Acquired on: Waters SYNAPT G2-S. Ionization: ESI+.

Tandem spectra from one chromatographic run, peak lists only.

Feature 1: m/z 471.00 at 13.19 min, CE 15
50.965, 60
62.067, 57
75.061, 57
107.875, 83
120.914, 60
130.073, 60
155.931, 86
175.025, 83
178.079, 100
236.961, 60
247.009, 66
247.847, 80
278.966, 60
339.839, 83
359.790, 83
369.405, 83
372.025, 69
442.190, 89

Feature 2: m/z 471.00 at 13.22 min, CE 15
53.023, 60
75.005, 66
97.097, 59
119.143, 66
152.175, 91
173.003, 57
231.191, 60
235.971, 86
304.763, 86
336.364, 86
355.230, 74
411.861, 83
421.355, 86
441.135, 100
443.348, 74
444.657, 60
452.032, 86
469.446, 83

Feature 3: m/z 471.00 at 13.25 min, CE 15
62.036, 100
104.006, 84
138.021, 97
142.172, 94
166.204, 71
176.806, 97
206.993, 68
227.087, 71
227.972, 90
264.760, 68
269.909, 94
284.750, 100
340.421, 68
402.360, 97
402.976, 71
408.474, 74
461.102, 71
461.207, 68

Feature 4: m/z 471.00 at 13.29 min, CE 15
60.018, 62
65.941, 100
66.932, 67
88.072, 69
89.011, 76
99.946, 49
129.045, 67
133.094, 62
157.842, 65
200.966, 49
234.942, 51
242.275, 65
243.838, 53
244.963, 62
245.837, 65
338.734, 63
405.412, 65
408.479, 67

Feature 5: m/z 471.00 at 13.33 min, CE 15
59.898, 49
68.980, 71
95.062, 81
97.904, 67
98.893, 69
133.919, 50
152.985, 50
171.219, 48
175.146, 50
180.186, 67
214.107, 60
249.750, 69
270.260, 69
291.111, 100
318.015, 60
421.814, 71
429.381, 64
433.138, 71

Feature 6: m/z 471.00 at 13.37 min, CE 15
66.055, 62
71.939, 93
94.967, 73
121.057, 71
133.863, 88
165.008, 91
234.865, 100
247.298, 67
259.229, 61
263.823, 64
309.944, 64
333.246, 61
352.195, 94
366.038, 61
404.372, 94
406.340, 88
426.221, 94
435.258, 88

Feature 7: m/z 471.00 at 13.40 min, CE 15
50.073, 62
55.991, 91
65.027, 62
69.093, 66
83.909, 74
128.896, 100
131.051, 72
187.224, 94
217.779, 70
243.227, 66
252.795, 91
283.710, 94
309.195, 62
323.923, 75
326.006, 94
346.658, 94
453.322, 69
462.354, 94

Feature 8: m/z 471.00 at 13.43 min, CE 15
76.032, 91
90.870, 91
107.959, 88
110.890, 88
136.081, 85
174.156, 64
185.911, 76
197.931, 85
225.237, 67
278.193, 88
298.276, 77
315.202, 82
323.833, 73
350.161, 72
357.398, 70
431.074, 100
433.652, 76
453.289, 70

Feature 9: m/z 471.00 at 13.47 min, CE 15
59.902, 67
63.988, 67
84.005, 65
120.975, 63
184.035, 72
184.083, 70
189.811, 63
196.995, 91
197.795, 63
219.128, 67
250.901, 65
252.022, 63
278.138, 70
286.896, 63
287.344, 65
320.911, 67
358.280, 67
423.234, 100

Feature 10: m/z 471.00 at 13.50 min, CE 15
62.909, 97
119.103, 97
139.094, 97
139.878, 97
162.208, 74
182.107, 97
207.035, 97
228.164, 90
249.919, 97
260.817, 81
291.269, 100
308.947, 97
336.803, 97
358.818, 94
412.119, 97
422.812, 97
425.141, 97
458.381, 97

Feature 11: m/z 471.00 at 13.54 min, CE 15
52.940, 58
76.063, 91
84.875, 58
92.955, 58
113.090, 100
117.138, 58
127.094, 67
149.059, 70
176.818, 88
223.826, 91
248.828, 100
264.124, 61
268.958, 61
302.155, 80
339.281, 82
349.164, 70
386.186, 94
421.864, 70

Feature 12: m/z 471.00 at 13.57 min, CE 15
58.907, 61
91.103, 67
98.994, 63
108.064, 61
113.103, 61
122.161, 47
155.110, 65
169.940, 86
179.222, 61
192.043, 59
199.864, 49
224.163, 53
288.973, 59
339.747, 65
402.302, 65
427.233, 100
440.334, 61
446.435, 46

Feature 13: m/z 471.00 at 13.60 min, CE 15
59.061, 74
69.908, 100
95.012, 74
121.905, 81
134.841, 68
136.105, 97
153.092, 68
156.982, 71
181.166, 97
197.860, 97
204.138, 97
238.967, 77
273.269, 77
343.030, 94
354.705, 97
374.381, 72
411.112, 94
424.292, 90

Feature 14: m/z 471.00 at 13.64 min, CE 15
75.046, 79
87.910, 88
115.143, 91
124.864, 66
134.928, 91
141.872, 67
149.022, 70
162.153, 97
173.896, 88
196.059, 71
215.967, 71
242.779, 85
264.325, 65
331.167, 82
402.198, 91
427.480, 64
427.887, 64
468.774, 100

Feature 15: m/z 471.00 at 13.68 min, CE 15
66.967, 88
95.894, 91
98.102, 88
99.898, 91
134.959, 88
184.860, 88
187.807, 88
251.008, 72
303.278, 78
330.027, 88
380.734, 97
381.202, 75
387.716, 91
399.258, 97
411.416, 94
426.950, 91
446.924, 100
451.444, 88

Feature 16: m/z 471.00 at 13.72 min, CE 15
65.031, 100
70.997, 71
135.959, 97
154.832, 68
174.204, 100
182.142, 74
192.070, 100
228.194, 97
249.969, 90
268.276, 71
269.158, 97
285.992, 84
299.056, 74
314.262, 90
316.839, 77
328.876, 87
456.812, 94
459.748, 74

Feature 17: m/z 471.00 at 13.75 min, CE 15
52.055, 62
85.004, 88
86.096, 94
92.976, 88
139.947, 100
163.185, 85
170.133, 59
170.956, 70
184.073, 62
187.091, 91
206.832, 59
240.726, 59
281.740, 62
365.677, 78
401.067, 59
402.672, 59
419.503, 59
425.889, 72

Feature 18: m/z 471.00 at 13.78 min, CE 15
70.032, 68
93.886, 100
100.987, 55
123.990, 66
126.949, 57
127.850, 68
140.162, 68
183.075, 68
196.967, 55
208.173, 55
250.950, 75
294.777, 66
335.891, 70
352.933, 70
401.473, 75
422.850, 64
430.808, 57
431.387, 77

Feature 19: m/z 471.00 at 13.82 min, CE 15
52.057, 64
62.920, 64
68.097, 71
89.866, 59
103.874, 67
104.125, 100
129.973, 69
149.041, 69
175.906, 64
189.937, 64
252.055, 71
257.783, 100
287.882, 76
363.417, 69
377.079, 62
392.408, 67
408.143, 64
440.983, 67

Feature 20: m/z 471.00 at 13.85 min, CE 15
53.993, 47
61.087, 47
61.983, 45
86.108, 75
98.078, 45
113.140, 50
132.044, 45
132.133, 73
154.142, 50
158.019, 47
168.089, 50
197.048, 47
219.092, 58
274.254, 50
318.117, 47
322.140, 100
425.358, 68
429.046, 47

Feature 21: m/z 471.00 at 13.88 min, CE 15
57.004, 79
74.097, 52
77.031, 57
91.125, 100
104.966, 52
128.875, 57
131.849, 57
170.081, 63
174.860, 57
179.040, 52
200.909, 60
280.336, 60
314.888, 76
423.971, 82
444.248, 55
445.786, 57
461.861, 76
465.483, 87

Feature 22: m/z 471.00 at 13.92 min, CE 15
61.935, 56
65.011, 58
86.109, 81
97.026, 71
100.963, 81
125.003, 72
126.137, 56
133.834, 83
135.075, 56
147.075, 97
164.997, 58
173.138, 83
175.185, 61
204.789, 67
207.119, 100
231.812, 94
304.908, 72
370.990, 81

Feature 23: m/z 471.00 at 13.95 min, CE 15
63.975, 80
110.845, 57
122.057, 60
141.964, 86
186.026, 72
191.999, 57
221.181, 64
226.744, 57
306.197, 57
317.102, 100
324.094, 83
361.342, 63
403.235, 63
424.741, 83
438.230, 60
447.242, 63
451.984, 69
454.938, 83

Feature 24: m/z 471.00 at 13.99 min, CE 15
60.067, 88
69.055, 57
85.064, 78
131.970, 76
135.831, 70
154.915, 57
162.904, 68
170.831, 73
182.892, 65
196.057, 73
269.339, 81
280.711, 89
318.732, 81
324.090, 95
332.212, 78
420.482, 81
428.896, 62
435.224, 100

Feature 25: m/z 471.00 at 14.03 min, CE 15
70.918, 60
71.920, 70
89.046, 51
95.082, 100
113.136, 64
126.092, 49
130.086, 100
135.150, 59
137.155, 62
163.098, 64
208.164, 47
232.910, 62
255.120, 49
257.007, 64
282.804, 60
435.201, 60
449.877, 64
453.248, 49

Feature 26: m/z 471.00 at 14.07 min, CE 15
88.067, 69
89.871, 71
101.095, 50
108.871, 74
134.009, 100
185.220, 45
185.947, 48
186.095, 45
193.138, 57
232.078, 52
242.736, 45
247.170, 45
264.081, 57
286.945, 45
308.962, 83
331.280, 45
350.145, 74
419.942, 45

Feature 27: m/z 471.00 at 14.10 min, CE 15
50.974, 76
65.015, 82
68.985, 58
89.894, 79
113.997, 79
129.170, 76
130.910, 76
145.903, 63
182.002, 79
217.269, 76
229.880, 71
234.048, 100
249.270, 82
254.785, 76
325.345, 76
337.308, 63
376.690, 68
405.652, 87

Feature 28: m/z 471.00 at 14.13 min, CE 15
53.036, 64
63.056, 91
63.918, 61
70.933, 58
73.983, 70
81.080, 85
96.021, 61
137.081, 61
159.180, 60
170.817, 76
249.027, 70
278.073, 100
309.247, 91
317.076, 67
346.949, 91
427.151, 61
430.652, 88
445.102, 97

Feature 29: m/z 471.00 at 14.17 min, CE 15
66.960, 94
106.095, 72
124.144, 91
130.019, 94
133.086, 75
177.017, 100
188.794, 100
194.201, 94
200.145, 78
243.102, 94
293.696, 72
311.162, 91
337.811, 94
358.257, 91
371.117, 88
399.149, 88
446.679, 72
462.400, 87

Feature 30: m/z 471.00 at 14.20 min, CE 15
60.086, 45
112.053, 68
130.991, 70
155.964, 68
158.206, 66
170.096, 52
177.873, 51
183.794, 100
219.254, 45
229.047, 49
230.093, 68
240.090, 64
303.301, 55
354.730, 57
389.298, 68
398.951, 45
399.209, 45
436.353, 66

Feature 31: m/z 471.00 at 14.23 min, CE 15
62.067, 64
66.996, 97
68.083, 64
69.043, 88
71.095, 91
129.986, 88
136.083, 94
139.007, 91
169.834, 70
187.056, 88
206.981, 100
210.903, 88
216.268, 82
227.010, 94
264.157, 69
326.312, 70
373.690, 76
421.300, 85

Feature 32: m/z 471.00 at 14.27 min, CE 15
53.079, 100
77.045, 100
91.920, 94
123.956, 100
136.167, 97
166.191, 100
177.822, 94
182.192, 97
183.177, 94
281.241, 97
295.147, 94
358.664, 97
358.747, 100
367.348, 100
392.059, 97
407.666, 100
433.227, 100
438.418, 97

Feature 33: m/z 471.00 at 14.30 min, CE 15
52.031, 77
73.085, 100
114.087, 61
130.994, 71
135.039, 73
175.914, 76
187.924, 71
198.002, 73
228.203, 68
239.844, 76
269.784, 73
283.332, 66
346.033, 65
359.738, 85
387.424, 76
392.194, 62
395.814, 66
421.161, 73

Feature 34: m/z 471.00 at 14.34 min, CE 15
64.892, 40
67.077, 58
82.953, 60
110.119, 62
118.934, 62
162.209, 60
179.832, 64
244.062, 44
264.115, 100
330.207, 62
341.890, 46
342.337, 46
349.939, 60
383.250, 96
420.109, 42
454.314, 42
458.261, 60
465.879, 60

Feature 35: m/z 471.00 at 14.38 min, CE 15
56.912, 68
64.020, 84
64.890, 70
69.989, 100
72.987, 68
94.058, 68
110.073, 73
122.844, 75
183.066, 73
226.863, 70
247.869, 68
281.976, 68
294.291, 68
350.130, 68
352.101, 74
427.829, 68
436.118, 68
438.238, 68

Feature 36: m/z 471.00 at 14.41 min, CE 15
57.029, 85
67.926, 85
87.043, 80
94.992, 100
109.065, 100
112.142, 82
117.064, 88
176.106, 94
267.916, 85
274.805, 82
282.077, 77
341.322, 71
406.334, 91
416.151, 68
419.151, 85
438.115, 91
440.972, 66
466.558, 85

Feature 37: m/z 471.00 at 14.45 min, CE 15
74.023, 66
101.113, 75
126.963, 50
132.954, 64
133.005, 68
134.856, 80
161.022, 52
189.898, 64
194.997, 66
217.190, 100
221.062, 50
263.276, 70
278.865, 75
300.365, 55
348.755, 66
410.150, 66
432.979, 75
453.246, 52

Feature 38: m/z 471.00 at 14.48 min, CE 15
59.992, 82
76.015, 82
83.904, 82
112.896, 82
120.975, 100
121.904, 74
128.074, 74
136.899, 85
138.949, 85
160.050, 74
274.110, 79
298.949, 77
338.382, 77
351.939, 79
358.033, 77
398.839, 79
461.545, 77
466.178, 82

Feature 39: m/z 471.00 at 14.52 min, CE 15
67.040, 68
70.010, 72
75.966, 68
110.852, 66
134.057, 68
135.001, 94
182.963, 74
187.102, 64
197.159, 74
269.702, 64
285.953, 66
324.165, 66
328.925, 81
342.685, 62
361.787, 68
404.166, 64
409.764, 100
420.446, 64

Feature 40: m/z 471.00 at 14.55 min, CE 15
68.068, 54
73.056, 53
88.884, 53
95.986, 54
106.964, 53
135.911, 51
163.821, 51
180.890, 53
181.911, 58
200.936, 100
242.918, 51
259.746, 63
270.292, 56
301.970, 56
317.728, 51
323.829, 53
329.106, 60
443.309, 51

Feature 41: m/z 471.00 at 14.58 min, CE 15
69.016, 80
84.936, 76
94.864, 84
167.141, 76
176.910, 76
181.902, 76
206.244, 76
251.895, 76
254.245, 100
254.900, 74
318.871, 84
341.178, 74
344.312, 79
353.836, 74
359.671, 79
386.721, 76
433.827, 88
435.790, 76

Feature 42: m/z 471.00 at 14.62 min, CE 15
68.081, 94
73.044, 69
79.904, 88
98.004, 93
135.852, 91
143.079, 66
177.783, 97
205.917, 78
235.828, 91
290.921, 81
314.114, 94
325.064, 72
336.759, 72
337.058, 94
390.320, 91
418.692, 94
421.682, 100
436.688, 72

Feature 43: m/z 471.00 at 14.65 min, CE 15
60.942, 97
62.021, 59
91.075, 78
132.142, 62
136.038, 93
156.123, 59
164.211, 59
164.861, 72
226.798, 64
232.818, 59
246.075, 100
328.750, 62
334.339, 73
362.401, 62
369.782, 97
387.175, 84
403.850, 91
410.382, 100

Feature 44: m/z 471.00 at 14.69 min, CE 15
53.901, 91
72.034, 88
104.002, 100
185.006, 97
196.066, 94
225.750, 97
242.000, 97
338.785, 75
344.877, 69
350.686, 69
357.998, 81
377.380, 69
391.266, 66
393.423, 81
423.884, 94
427.967, 84
429.021, 91
438.373, 84

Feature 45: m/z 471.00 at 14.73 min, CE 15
68.090, 80
71.010, 94
79.004, 94
110.120, 80
126.031, 86
142.065, 60
167.118, 83
189.931, 83
226.971, 60
232.938, 60
237.178, 60
280.798, 66
325.152, 69
331.155, 89
358.737, 100
363.867, 86
370.365, 66
466.680, 69

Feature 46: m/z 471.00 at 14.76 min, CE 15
52.061, 48
61.991, 48
87.112, 48
90.978, 57
91.991, 43
108.995, 40
131.863, 38
292.035, 48
295.933, 40
316.822, 100
324.877, 48
331.752, 53
332.813, 50
341.655, 55
346.877, 52
365.229, 50
385.223, 48
444.785, 50

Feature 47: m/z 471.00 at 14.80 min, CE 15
68.924, 54
81.113, 62
87.924, 51
97.932, 51
175.816, 100
176.791, 55
245.144, 55
335.846, 44
340.999, 56
341.419, 55
344.156, 56
347.041, 85
361.249, 40
369.394, 42
401.195, 47
431.034, 65
446.687, 51
466.015, 40

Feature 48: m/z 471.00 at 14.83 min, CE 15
61.056, 100
62.969, 88
70.085, 69
71.043, 91
133.111, 85
135.166, 70
175.038, 88
278.863, 88
298.827, 70
319.997, 85
344.419, 97
352.995, 88
359.434, 85
378.770, 76
379.661, 85
413.508, 97
425.234, 85
447.529, 73

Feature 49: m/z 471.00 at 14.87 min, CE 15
102.880, 80
176.824, 74
186.021, 93
206.873, 63
244.914, 79
250.018, 86
274.759, 80
289.049, 86
304.947, 60
311.923, 69
324.731, 63
341.382, 66
348.315, 100
354.050, 63
429.942, 74
440.028, 81
448.936, 66
465.270, 86

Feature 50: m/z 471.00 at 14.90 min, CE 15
67.090, 52
89.867, 60
93.986, 52
95.008, 52
135.883, 50
135.920, 55
143.879, 53
146.064, 50
227.087, 50
234.002, 52
235.147, 50
250.841, 100
316.819, 62
364.759, 50
395.028, 52
428.117, 55
440.485, 52
456.489, 53

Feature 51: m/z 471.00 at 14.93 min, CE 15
50.036, 82
51.026, 62
60.971, 91
99.950, 88
130.974, 85
158.869, 64
182.903, 85
188.775, 74
267.834, 65
296.044, 65
297.027, 97
342.814, 91
379.826, 79
403.699, 100
403.757, 82
423.892, 68
436.861, 85
440.867, 85

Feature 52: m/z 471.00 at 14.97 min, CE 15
121.084, 94
123.005, 91
125.120, 86
139.980, 83
190.802, 86
232.978, 94
236.234, 100
280.153, 89
290.169, 86
291.717, 91
327.152, 86
336.756, 83
347.879, 89
363.962, 89
422.386, 86
423.725, 94
430.210, 89
437.218, 86
